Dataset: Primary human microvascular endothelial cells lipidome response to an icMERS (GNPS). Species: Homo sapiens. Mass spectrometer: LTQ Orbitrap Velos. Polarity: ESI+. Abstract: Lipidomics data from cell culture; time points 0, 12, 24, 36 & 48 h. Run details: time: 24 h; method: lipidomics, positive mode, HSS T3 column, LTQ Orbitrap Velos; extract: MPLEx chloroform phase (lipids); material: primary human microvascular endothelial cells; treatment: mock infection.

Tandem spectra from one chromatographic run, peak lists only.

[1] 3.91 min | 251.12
strong (>30%): 193.083
medium (5-30%): 233.116 149.059 205.121 123.080 178.086
weak (<5%): 128.953 233.153 163.109 123.041 191.143 123.117 193.124 151.073

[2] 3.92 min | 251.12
strong (>30%): 233.123 193.084
medium (5-30%): 123.056 209.119 191.128 205.173 175.184 195.104 215.156
weak (<5%): 149.166 129.025 163.193 234.036 117.112 219.181 109.103 187.217 177.106 167.140 151.186 223.125

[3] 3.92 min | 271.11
strong (>30%): 271.108 197.078 197.114 139.073
medium (5-30%): 183.063 123.041 128.953 181.083 125.020 137.057 138.065 104.992 189.087
weak (<5%): 189.050 239.127 106.995 132.987 140.143 220.053 170.787 169.090

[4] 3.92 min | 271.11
strong (>30%): 197.079 139.001 253.135 137.036
medium (5-30%): 183.106 123.087 211.106 189.039 254.176 181.172 239.181 125.068 225.207 213.126 235.165 138.078 113.064 215.109 195.231 83.087 156.158 171.071

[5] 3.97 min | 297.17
strong (>30%): 195.099 227.125
medium (5-30%): 165.088 297.166 151.072 181.083
weak (<5%): 183.063 279.231 265.175

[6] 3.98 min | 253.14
strong (>30%): 235.114 195.155
medium (5-30%): 123.075 193.059 179.121 217.183 221.160 183.105 165.058 207.181 197.147 177.164 175.147 140.157 236.165 103.121 180.127 189.131
weak (<5%): 194.168 113.020 167.198 151.138

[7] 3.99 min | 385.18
strong (>30%): 255.120 123.041 253.140 181.083 311.148 253.104 197.079 195.099 137.057 237.110 325.199 311.182 183.061 179.104
medium (5-30%): 367.335 325.160 119.049 197.114 297.163 164.860 352.675 313.162

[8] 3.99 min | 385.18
strong (>30%): 311.184 255.183 325.248 367.287 253.100 237.183 197.178 181.093 195.156 353.244
medium (5-30%): 297.280 137.062 267.253 183.040 123.112 193.100 208.998 211.176 251.122 368.283 249.205 293.212

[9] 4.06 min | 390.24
strong (>30%): 306.194
medium (5-30%): 307.193 362.288
weak (<5%): 223.115 372.306

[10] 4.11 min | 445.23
strong (>30%): 429.199
medium (5-30%): 313.249 371.312 253.112 195.071 385.396 427.288 428.300 436.966
weak (<5%): 255.203 387.250 311.338 341.041 327.045 181.100 183.064 308.753 197.196 329.245 400.932 409.299 417.469

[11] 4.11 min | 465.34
strong (>30%): 392.253 90.091
medium (5-30%): 376.256 378.267 374.244 308.195 465.344 195.098 377.260 413.395 142.044 165.089 273.274 257.148
weak (<5%): 336.883

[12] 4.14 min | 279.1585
strong (>30%): 248.974 279.156
medium (5-30%): 250.953 149.023 221.114 149.059
weak (<5%): 261.147 260.948 137.096 261.221

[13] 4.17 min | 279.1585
strong (>30%): 205.049
medium (5-30%): 148.996 261.197 221.217
weak (<5%): 243.274 233.194 219.196

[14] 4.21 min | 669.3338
strong (>30%): 652.412 295.302
medium (5-30%): 340.025 651.341 650.348
weak (<5%): 660.664 181.093 625.451

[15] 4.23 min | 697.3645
strong (>30%): 323.320 680.273
medium (5-30%): 340.086 305.337 679.051
weak (<5%): 322.303 540.694 623.256 688.944

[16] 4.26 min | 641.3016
strong (>30%): 624.180
medium (5-30%): 340.037 624.907
weak (<5%): 633.587 622.460

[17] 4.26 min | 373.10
strong (>30%): 357.067 287.006
medium (5-30%): 268.995 285.009 286.009
weak (<5%): 267.997 266.998 301.062 149.045

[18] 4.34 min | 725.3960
strong (>30%): 708.380 351.405
medium (5-30%): 340.048 716.504 717.105
weak (<5%): 680.543 706.564 709.099

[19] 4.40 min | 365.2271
strong (>30%): 347.244 348.247
medium (5-30%): 305.169 100.074 307.286 293.181 233.250 292.221 308.285 333.280 291.275 320.225 295.237 249.189 183.195 329.277 140.179 127.134 123.033 248.314 321.222 155.064

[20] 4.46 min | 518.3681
strong (>30%): 143.118 142.159
medium (5-30%): 143.162

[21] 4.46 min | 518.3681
strong (>30%): 143.097
medium (5-30%): 142.153 501.275 509.752
weak (<5%): 500.308

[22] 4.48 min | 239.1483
strong (>30%): 133.068 221.153 177.093
medium (5-30%): 89.071 151.094 181.087 195.187 222.166 123.093 203.092 179.220
weak (<5%): 193.178 211.200 113.099 169.117

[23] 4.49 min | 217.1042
strong (>30%): 199.122 155.098 173.125 98.098 138.054 156.109 187.138 113.067 83.074 172.143
medium (5-30%): 189.118 111.031 153.188 200.182 129.004 123.049 98.970 95.125 149.100 159.186 127.065
weak (<5%): 116.134

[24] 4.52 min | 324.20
strong (>30%): 306.258 255.242 307.217 289.205 152.174
medium (5-30%): 140.135 265.138 267.192 240.186 173.225 316.310 211.167 251.180 264.280 193.137 239.086 249.272 209.109 253.075 169.126 254.321 183.036

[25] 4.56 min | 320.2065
strong (>30%): 303.140 285.168 302.204
medium (5-30%): 113.080 185.125 227.083 245.126 127.026 123.069 235.212 97.055 139.160 99.091 167.216 274.052 169.118 267.221
weak (<5%): 157.175 257.090 125.092 246.102 195.247

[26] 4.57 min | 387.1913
strong (>30%): 105.069
medium (5-30%): 255.120 183.063 331.130 195.099 181.083
weak (<5%): 313.162 175.015 123.041 171.149 255.157 197.078

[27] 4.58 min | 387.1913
strong (>30%): 105.106 331.178 255.133 281.130
medium (5-30%): 313.210 171.175 195.129 183.069 127.041 263.116 369.201 327.236 181.129 265.053 197.105 137.070 119.078 123.146 233.133
weak (<5%): 253.167 357.123 245.099

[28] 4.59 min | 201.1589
strong (>30%): 74.098 138.089 183.108 156.094
medium (5-30%): 184.146 168.210 171.115 102.053 123.155 155.132 173.182 159.955 145.093 112.066 165.107 154.149 153.057 143.179
weak (<5%): 141.163 169.055 100.125 114.131

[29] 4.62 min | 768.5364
strong (>30%): 133.086
medium (5-30%): 177.111 99.080 657.049 143.107 406.807 689.416 101.130 348.020 749.771
weak (<5%): 224.794 165.065 531.185 187.131

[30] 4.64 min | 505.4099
strong (>30%): 130.122 376.237
medium (5-30%): 475.190 488.210 476.181 433.198
weak (<5%): 462.161
